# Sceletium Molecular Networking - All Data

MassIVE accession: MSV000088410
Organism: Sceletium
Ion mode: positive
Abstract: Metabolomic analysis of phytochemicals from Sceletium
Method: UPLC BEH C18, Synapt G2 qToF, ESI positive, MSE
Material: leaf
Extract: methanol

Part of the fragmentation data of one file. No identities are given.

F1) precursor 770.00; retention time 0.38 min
210.061:100 297.212:77 304.163:83 358.102:89 364.155:83 401.115:89 411.355:89 419.166:72 491.360:68 534.267:98

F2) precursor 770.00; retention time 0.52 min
130.050:100 147.068:26 232.043:46 285.043:27 438.093:24 574.061:24 631.130:27 712.061:24 756.137:31 763.929:29

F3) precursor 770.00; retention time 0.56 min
88.065:31 130.049:82 177.044:100 179.039:77 322.119:35 338.052:44 340.056:35 366.140:31 610.085:49 714.566:53

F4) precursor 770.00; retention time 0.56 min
130.045:40 259.094:34 274.092:30 322.116:31 338.054:32 340.046:100 340.128:29 397.073:29 447.057:43 746.393:30

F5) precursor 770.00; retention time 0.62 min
116.069:100 118.085:23 120.062:43 120.072:29 147.081:24 152.060:23 198.098:46 212.115:23 258.119:36 280.086:23

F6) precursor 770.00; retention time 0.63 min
116.073:100 130.084:21 132.099:19 184.064:53 198.097:55 212.114:21 279.132:18 321.114:19 413.130:18 715.268:18

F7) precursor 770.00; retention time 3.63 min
127.049:14 128.952:22 187.104:15 200.111:15 246.012:19 260.128:18 276.164:100 283.063:17 290.878:17 356.871:18

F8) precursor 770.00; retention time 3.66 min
121.061:17 125.121:36 128.955:15 145.068:22 187.094:15 218.109:15 242.124:16 276.150:36 276.163:100 277.167:23

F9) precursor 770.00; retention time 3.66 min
172.078:12 176.100:15 187.104:18 218.121:26 220.127:12 228.118:13 252.801:13 276.162:100 339.192:14 611.855:15

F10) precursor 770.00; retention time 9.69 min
105.070:59 107.087:41 119.087:50 157.096:46 159.116:43 185.135:47 533.255:66 534.261:55 580.280:65 593.270:100

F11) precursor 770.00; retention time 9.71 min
109.102:70 123.116:71 135.117:99 143.088:64 145.102:86 161.133:73 175.151:75 189.166:81 533.257:82 593.287:100

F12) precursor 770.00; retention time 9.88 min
121.101:25 133.102:27 149.132:24 159.117:44 161.132:27 173.133:36 276.154:28 533.257:68 593.277:100 594.283:24

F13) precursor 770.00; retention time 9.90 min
105.072:54 133.102:50 161.134:50 165.092:45 173.134:60 199.144:46 533.266:45 534.251:47 593.281:100 594.284:55

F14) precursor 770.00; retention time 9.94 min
107.087:43 135.119:33 159.118:57 173.134:42 199.148:35 533.255:62 534.255:43 592.271:53 593.276:100 594.284:69

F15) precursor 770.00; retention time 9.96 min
119.086:75 133.101:75 145.103:75 159.118:90 173.135:82 187.152:54 428.388:56 533.254:74 593.282:100 594.284:70

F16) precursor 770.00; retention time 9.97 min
107.086:38 133.101:49 135.117:35 145.102:42 147.117:28 159.117:41 533.254:68 592.268:46 593.274:100 594.284:40

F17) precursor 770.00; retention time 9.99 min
135.080:29 145.104:50 147.117:43 171.120:51 189.095:25 199.150:30 428.392:40 533.262:74 593.278:100 594.284:31

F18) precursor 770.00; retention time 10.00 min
121.102:51 133.102:61 135.116:49 145.101:47 147.118:76 159.118:56 428.389:63 533.259:100 593.279:82 594.280:57

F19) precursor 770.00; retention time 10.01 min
121.101:45 159.117:65 161.137:41 173.135:42 175.148:38 428.385:40 533.244:100 592.268:43 593.281:99 594.272:44

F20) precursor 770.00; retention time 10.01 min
121.102:25 147.120:46 159.121:28 239.180:26 428.381:35 533.258:60 564.289:27 592.258:39 593.277:100 594.280:25

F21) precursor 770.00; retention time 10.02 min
121.101:23 131.084:23 133.101:27 145.101:42 147.117:23 159.117:30 533.259:53 592.268:38 593.274:100 594.283:45

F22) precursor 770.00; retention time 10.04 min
107.088:31 121.103:31 145.104:37 149.134:32 171.118:32 533.262:89 534.263:38 592.268:53 593.275:100 594.283:44

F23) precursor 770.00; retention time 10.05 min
119.086:32 131.087:35 133.105:40 159.119:34 173.135:39 187.151:37 428.391:42 533.264:53 593.278:100 594.281:44

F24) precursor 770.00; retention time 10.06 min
119.087:27 133.100:31 149.135:38 159.114:30 187.148:26 428.392:54 533.258:84 534.260:45 592.265:29 593.274:100

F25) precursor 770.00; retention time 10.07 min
105.068:29 107.086:36 133.101:29 145.103:30 159.120:37 533.255:66 534.264:30 592.267:28 593.275:100 594.292:31

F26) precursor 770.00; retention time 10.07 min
105.070:23 133.103:38 159.118:34 163.150:21 173.132:29 185.133:21 428.386:29 533.252:61 592.274:31 593.277:100

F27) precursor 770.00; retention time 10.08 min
107.087:52 119.085:51 145.104:50 147.121:76 159.115:73 173.133:74 533.254:100 593.264:76 593.285:98 594.287:58

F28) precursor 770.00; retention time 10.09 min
145.103:21 147.119:25 175.151:28 187.147:23 428.390:26 533.254:66 534.268:27 592.258:24 593.274:100 594.281:26

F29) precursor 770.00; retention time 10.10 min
119.088:22 145.101:26 173.135:30 175.149:34 313.276:28 533.249:69 534.261:23 592.270:29 593.277:100 594.281:28

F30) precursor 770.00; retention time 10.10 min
107.088:16 133.104:19 135.118:18 145.102:16 149.134:15 173.133:19 533.254:53 592.269:32 593.278:100 594.281:24

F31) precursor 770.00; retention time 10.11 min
109.101:27 121.101:27 135.119:30 145.099:28 147.117:27 187.146:26 533.256:55 534.258:21 593.276:100 594.274:37

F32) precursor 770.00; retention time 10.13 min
107.087:22 135.117:26 147.117:20 157.100:20 161.131:24 189.091:19 533.257:77 534.261:22 593.276:100 594.289:29

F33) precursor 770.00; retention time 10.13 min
109.102:22 121.101:25 145.101:24 147.116:31 159.117:30 187.152:24 533.255:68 592.270:34 593.272:100 594.275:30

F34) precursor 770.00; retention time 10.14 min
121.103:17 135.118:19 145.103:18 147.118:19 175.149:16 533.256:62 534.265:27 592.260:23 593.279:100 594.278:26

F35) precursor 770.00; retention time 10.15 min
107.087:28 119.087:27 147.118:32 159.118:56 171.119:26 187.147:31 533.258:77 592.273:48 593.278:100 594.278:26

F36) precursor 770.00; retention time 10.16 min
121.105:26 145.101:28 147.118:28 159.117:27 161.132:34 533.254:61 534.260:23 592.272:40 593.279:100 594.270:26

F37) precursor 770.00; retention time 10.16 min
95.088:28 109.101:27 135.119:28 147.117:38 185.135:28 201.165:31 533.248:71 564.299:25 592.268:38 593.279:100

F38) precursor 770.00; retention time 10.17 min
105.071:33 119.088:32 145.100:39 149.133:31 159.120:37 175.148:35 533.256:100 592.265:33 593.276:98 594.281:36

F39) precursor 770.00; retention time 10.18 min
95.087:30 135.119:32 145.103:38 159.120:25 161.133:27 199.146:30 533.255:79 534.257:25 593.277:100 594.278:36

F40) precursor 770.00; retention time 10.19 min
119.086:26 121.104:30 145.102:28 147.118:36 159.117:25 185.133:27 533.252:71 592.272:39 593.276:100 594.282:28

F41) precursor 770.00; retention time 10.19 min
133.099:29 135.117:30 159.117:34 161.132:57 173.129:23 175.145:34 335.261:40 533.258:59 593.279:100 594.284:46

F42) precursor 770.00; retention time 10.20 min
119.088:29 133.102:47 147.117:34 157.101:29 159.120:46 187.149:30 533.253:82 534.258:43 592.267:50 593.278:100

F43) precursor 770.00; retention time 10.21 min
105.071:27 121.104:31 133.101:41 173.133:35 187.150:27 533.256:89 534.255:30 592.274:58 593.279:100 594.278:36

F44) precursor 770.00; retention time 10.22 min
119.083:32 121.102:40 147.119:42 157.101:47 313.275:30 533.259:99 534.265:31 592.266:34 593.274:100 594.280:50

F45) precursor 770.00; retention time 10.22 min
121.101:49 133.103:32 135.118:46 157.100:30 173.131:32 187.149:29 199.149:33 533.253:79 593.278:100 594.293:34

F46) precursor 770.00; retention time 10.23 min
105.068:30 119.085:39 133.103:32 145.102:38 163.149:28 533.255:79 564.292:36 592.267:37 593.280:100 594.274:32

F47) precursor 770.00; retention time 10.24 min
93.070:22 109.101:35 145.100:32 147.117:36 159.118:26 197.130:29 533.255:90 534.260:27 592.265:31 593.281:100

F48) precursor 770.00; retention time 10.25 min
109.105:31 121.103:32 133.100:26 145.102:33 157.102:30 159.117:37 199.147:27 533.256:40 593.280:100 594.281:35

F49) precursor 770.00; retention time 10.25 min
107.085:47 145.102:54 147.117:64 159.119:100 161.133:66 173.134:46 533.257:96 592.275:44 593.268:88 594.280:51

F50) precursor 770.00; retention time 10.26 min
107.088:25 119.086:23 133.100:39 159.120:37 161.134:30 173.131:32 276.160:24 533.255:55 593.274:100 594.289:34

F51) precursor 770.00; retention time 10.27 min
105.071:45 107.087:48 147.118:50 159.118:61 161.133:44 173.133:47 533.255:55 534.263:40 593.277:100 594.279:46

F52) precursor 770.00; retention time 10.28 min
107.087:63 133.102:57 147.118:42 159.118:75 173.133:45 185.135:42 199.152:56 533.256:50 593.278:100 594.284:48

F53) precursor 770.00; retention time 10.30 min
131.086:34 133.101:50 159.117:43 173.132:33 217.193:29 255.212:36 533.253:43 592.265:36 593.275:100 594.285:37

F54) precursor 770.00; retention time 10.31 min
133.101:46 145.103:57 147.118:58 175.150:73 185.132:44 533.255:100 534.267:36 592.266:39 593.277:90 594.271:48

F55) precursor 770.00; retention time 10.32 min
81.069:28 119.087:28 133.101:48 147.118:31 159.120:47 171.117:28 187.145:24 533.259:36 592.263:28 593.282:100

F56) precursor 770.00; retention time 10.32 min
107.086:31 135.120:30 173.134:28 187.148:34 211.145:37 533.253:77 593.275:100 594.287:30 664.622:30 682.637:35

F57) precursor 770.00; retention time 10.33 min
107.084:31 119.086:45 121.101:41 133.102:65 161.134:50 173.134:45 185.132:31 533.256:76 593.277:100 682.638:33

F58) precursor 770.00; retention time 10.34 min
105.073:49 119.088:80 133.100:56 147.116:57 159.117:100 163.150:47 199.148:46 533.252:83 564.291:49 593.276:89

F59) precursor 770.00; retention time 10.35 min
107.086:58 119.085:67 135.117:56 173.135:70 187.151:61 199.148:55 213.166:73 313.277:65 533.258:86 593.280:100

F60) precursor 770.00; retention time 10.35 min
119.088:49 121.102:57 133.102:87 145.104:61 147.118:65 159.118:72 161.134:50 173.135:89 593.276:100 684.645:51

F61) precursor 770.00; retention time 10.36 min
95.087:75 133.102:58 135.118:57 145.103:57 147.116:82 159.118:76 161.134:72 313.279:74 533.259:65 593.276:100

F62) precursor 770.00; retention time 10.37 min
107.087:68 145.102:57 147.118:74 149.133:71 159.116:100 161.134:55 173.136:62 533.255:79 593.281:94 682.639:49

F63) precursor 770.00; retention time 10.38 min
133.100:57 135.117:100 145.100:71 147.118:62 159.116:65 173.134:95 199.150:56 533.261:66 593.277:82 682.639:73

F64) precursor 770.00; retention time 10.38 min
109.102:75 119.088:61 121.101:63 147.117:70 159.119:73 175.148:83 185.132:100 215.180:69 593.274:70 682.630:60

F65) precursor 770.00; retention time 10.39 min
107.087:56 119.088:67 133.102:68 145.104:46 147.118:52 159.116:100 161.133:83 173.126:54 187.149:64 593.277:99

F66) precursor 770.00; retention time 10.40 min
119.086:100 121.102:76 133.101:76 147.117:95 159.119:83 313.276:74 533.256:98 592.267:82 593.275:99 684.654:75

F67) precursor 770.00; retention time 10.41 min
93.071:56 95.086:56 135.117:62 147.117:73 159.117:100 161.133:56 201.165:62 283.261:55 593.279:68 682.637:73

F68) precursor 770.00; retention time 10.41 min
133.099:91 135.117:61 145.101:86 147.117:73 171.119:91 173.131:100 185.133:72 187.151:63 427.358:61 593.277:68

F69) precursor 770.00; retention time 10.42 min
107.086:55 133.103:86 145.101:65 147.117:49 159.118:98 187.148:65 313.275:55 533.258:58 564.297:47 593.279:100

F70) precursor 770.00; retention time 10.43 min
107.085:76 119.088:64 135.119:71 145.100:64 147.119:76 159.117:83 173.135:74 313.273:94 533.257:74 593.279:100

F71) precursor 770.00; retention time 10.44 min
107.087:58 135.117:53 145.102:58 147.116:57 159.117:94 173.134:77 276.160:61 533.260:64 564.285:54 593.271:100

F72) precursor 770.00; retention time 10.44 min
93.070:60 107.085:71 133.101:99 147.117:88 159.118:62 161.133:62 201.165:74 593.277:100 613.482:61 682.629:72

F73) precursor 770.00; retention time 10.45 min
93.070:45 119.086:47 133.101:52 159.117:83 173.129:56 175.149:51 187.151:48 189.165:56 593.273:100 682.629:45

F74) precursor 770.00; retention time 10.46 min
93.071:68 121.103:74 135.118:67 145.103:61 159.117:79 173.135:86 313.276:100 533.258:61 593.281:64 654.607:61

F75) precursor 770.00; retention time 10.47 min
133.100:71 135.118:59 147.117:100 159.120:81 173.133:56 185.134:61 335.256:87 533.254:97 593.276:58 654.599:76

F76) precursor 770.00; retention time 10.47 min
121.104:65 147.116:93 173.133:95 175.150:65 185.135:66 533.256:94 564.282:61 593.270:100 611.458:71 682.636:70

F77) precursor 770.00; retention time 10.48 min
107.086:99 135.118:72 145.104:79 147.118:82 149.132:65 159.118:97 173.134:100 187.148:67 533.257:98 682.636:87

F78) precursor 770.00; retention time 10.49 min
119.087:100 133.099:69 149.134:74 159.121:77 161.132:69 187.148:65 215.176:64 335.259:70 533.262:67 593.273:92

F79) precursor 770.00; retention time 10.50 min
135.119:64 147.118:65 157.101:58 173.133:56 175.147:59 335.255:55 533.260:88 593.277:100 594.280:54 682.625:64

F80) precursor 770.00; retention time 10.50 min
107.084:54 119.086:50 147.116:60 159.118:81 161.132:53 335.257:50 593.260:54 611.465:100 682.631:78 684.648:54

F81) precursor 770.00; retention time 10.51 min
107.086:61 119.086:45 133.102:54 147.117:66 159.117:73 335.259:100 593.277:58 611.467:96 612.475:55 682.635:44

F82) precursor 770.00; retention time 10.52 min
133.102:55 159.117:33 161.132:25 173.131:36 335.257:63 533.255:36 593.280:53 611.470:100 612.475:50 613.492:31

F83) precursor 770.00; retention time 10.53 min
133.104:26 145.103:26 147.118:22 159.119:38 335.254:27 593.281:41 611.471:100 612.468:47 613.485:25 682.636:25

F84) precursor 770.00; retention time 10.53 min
107.086:20 133.103:19 145.102:21 147.119:23 159.118:19 187.147:22 335.262:22 593.283:32 611.469:100 612.471:34

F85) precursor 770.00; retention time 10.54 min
119.088:20 135.117:26 147.117:27 149.132:25 283.259:20 335.260:36 593.276:23 611.465:100 612.470:53 682.632:29

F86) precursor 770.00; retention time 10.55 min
147.118:19 149.132:15 159.118:18 187.147:16 283.262:15 335.260:24 593.279:16 611.469:100 612.475:31 682.639:21

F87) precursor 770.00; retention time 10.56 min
119.087:27 149.131:23 175.151:24 335.262:24 533.260:36 593.273:35 594.282:23 611.470:100 612.470:47 613.478:28

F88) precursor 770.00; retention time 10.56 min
133.102:28 259.208:23 283.263:22 313.275:25 335.258:29 533.256:30 593.276:28 611.466:100 612.469:42 710.662:17

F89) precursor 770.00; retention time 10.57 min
135.117:36 147.116:49 161.134:38 173.135:35 335.254:32 533.255:34 593.278:38 611.466:100 612.471:54 682.640:45

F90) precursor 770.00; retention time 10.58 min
133.103:30 147.117:41 171.117:31 173.134:38 335.263:42 533.255:27 593.279:27 611.468:100 612.473:47 613.474:31

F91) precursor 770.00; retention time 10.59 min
119.086:39 133.102:39 145.106:38 171.117:43 173.134:39 283.263:49 593.280:88 611.461:100 612.472:64 682.636:56

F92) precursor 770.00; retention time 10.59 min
121.103:41 133.104:43 135.120:43 145.099:67 147.117:50 283.258:44 533.248:57 550.268:52 593.275:83 611.465:100

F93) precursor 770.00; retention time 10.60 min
105.070:67 107.087:86 145.101:66 159.119:82 201.164:62 283.265:76 533.258:73 550.276:97 593.274:70 611.468:100

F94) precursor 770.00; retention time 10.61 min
105.069:19 133.104:19 135.117:22 147.118:23 149.133:20 283.258:21 550.271:100 551.268:21 593.278:20 682.637:19

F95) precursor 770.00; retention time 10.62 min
119.086:15 145.102:10 147.119:11 159.120:13 189.164:8 283.243:13 550.271:100 551.280:19 552.275:11 682.634:10

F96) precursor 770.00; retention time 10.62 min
157.123:12 159.118:8 201.165:9 280.040:8 283.239:16 550.271:100 551.277:38 552.277:13 564.289:11 682.635:12

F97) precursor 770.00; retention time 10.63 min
147.120:8 157.125:10 159.120:9 255.208:9 280.040:10 283.241:11 550.273:100 551.275:36 552.273:18 710.668:7

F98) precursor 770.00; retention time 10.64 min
157.123:7 283.239:22 283.264:7 313.277:7 533.252:10 550.272:100 551.276:21 552.284:11 593.276:9 682.630:11

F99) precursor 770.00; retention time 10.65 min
119.086:12 147.121:14 159.116:20 173.131:16 283.244:14 550.272:100 551.275:29 564.291:13 593.281:17 682.641:15

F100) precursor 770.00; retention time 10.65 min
135.117:20 145.102:18 147.118:18 175.148:20 283.237:19 550.272:100 551.270:37 593.274:19 609.453:26 682.633:18

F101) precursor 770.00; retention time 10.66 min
119.087:19 133.101:26 147.119:20 173.133:20 201.163:20 283.249:23 550.271:100 593.280:20 664.627:20 682.629:28

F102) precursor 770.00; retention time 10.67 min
119.085:47 133.103:34 161.133:40 173.133:32 175.146:32 187.149:32 550.274:100 551.275:33 564.288:58 593.276:38

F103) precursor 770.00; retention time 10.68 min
121.102:49 133.102:37 145.100:69 147.118:71 173.134:43 203.178:35 255.210:33 550.269:100 593.281:37 682.642:87

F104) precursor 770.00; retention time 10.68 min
133.102:34 147.119:34 159.119:63 161.134:33 187.150:42 283.257:39 533.252:50 550.271:100 593.277:79 682.633:34

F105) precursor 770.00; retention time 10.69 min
133.100:61 145.100:33 147.120:33 159.117:46 161.132:36 187.151:33 550.273:100 564.288:37 593.278:58 682.638:40

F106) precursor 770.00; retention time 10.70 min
121.101:46 135.118:53 159.119:100 173.135:62 175.147:43 187.151:69 313.274:44 550.273:96 593.279:94 594.288:49

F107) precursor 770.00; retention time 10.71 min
107.086:64 119.086:100 145.102:64 159.119:83 173.135:87 313.276:65 550.282:68 592.268:65 593.272:97 682.629:88

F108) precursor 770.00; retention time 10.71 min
95.085:53 135.119:45 145.102:54 147.119:53 149.132:55 159.117:56 550.271:100 564.291:54 593.271:48 682.639:69

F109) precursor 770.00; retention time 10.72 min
133.103:42 159.116:57 161.133:54 173.132:48 201.164:46 283.264:72 533.251:51 550.274:69 593.274:100 682.638:42

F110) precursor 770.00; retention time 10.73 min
133.100:60 145.104:64 149.137:64 159.115:73 161.133:59 199.152:62 201.165:62 283.264:74 550.274:100 684.650:66

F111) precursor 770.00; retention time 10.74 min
133.103:82 135.118:73 145.105:83 159.116:70 173.133:71 283.261:76 533.260:80 564.285:71 593.283:100 682.639:87

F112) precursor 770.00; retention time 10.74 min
107.086:85 109.103:69 133.102:91 145.103:100 159.119:84 173.133:69 283.262:99 550.272:70 564.285:81 593.270:65

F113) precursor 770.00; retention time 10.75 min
119.085:72 133.103:80 145.102:74 147.117:82 187.148:73 313.278:88 550.278:73 593.264:81 682.640:100 683.635:79

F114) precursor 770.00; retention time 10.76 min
133.102:72 147.118:66 173.135:65 283.265:90 335.263:60 550.276:100 564.286:78 593.272:73 682.644:71 684.654:63

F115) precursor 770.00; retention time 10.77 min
105.072:51 149.132:45 161.132:60 175.149:79 283.256:58 533.256:56 550.267:100 593.273:71 663.457:54 682.629:57

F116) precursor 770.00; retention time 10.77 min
107.086:80 119.087:68 147.119:98 159.117:91 201.165:85 313.274:84 550.273:74 564.284:100 593.277:96 682.628:71

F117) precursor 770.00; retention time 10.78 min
119.086:60 133.102:84 147.117:71 159.115:69 173.136:66 283.262:100 313.275:73 550.270:79 564.288:72 593.274:67

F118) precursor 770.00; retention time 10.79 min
107.086:52 121.102:50 159.117:74 283.266:61 495.264:45 550.270:63 564.290:45 593.281:54 663.463:55 682.638:100
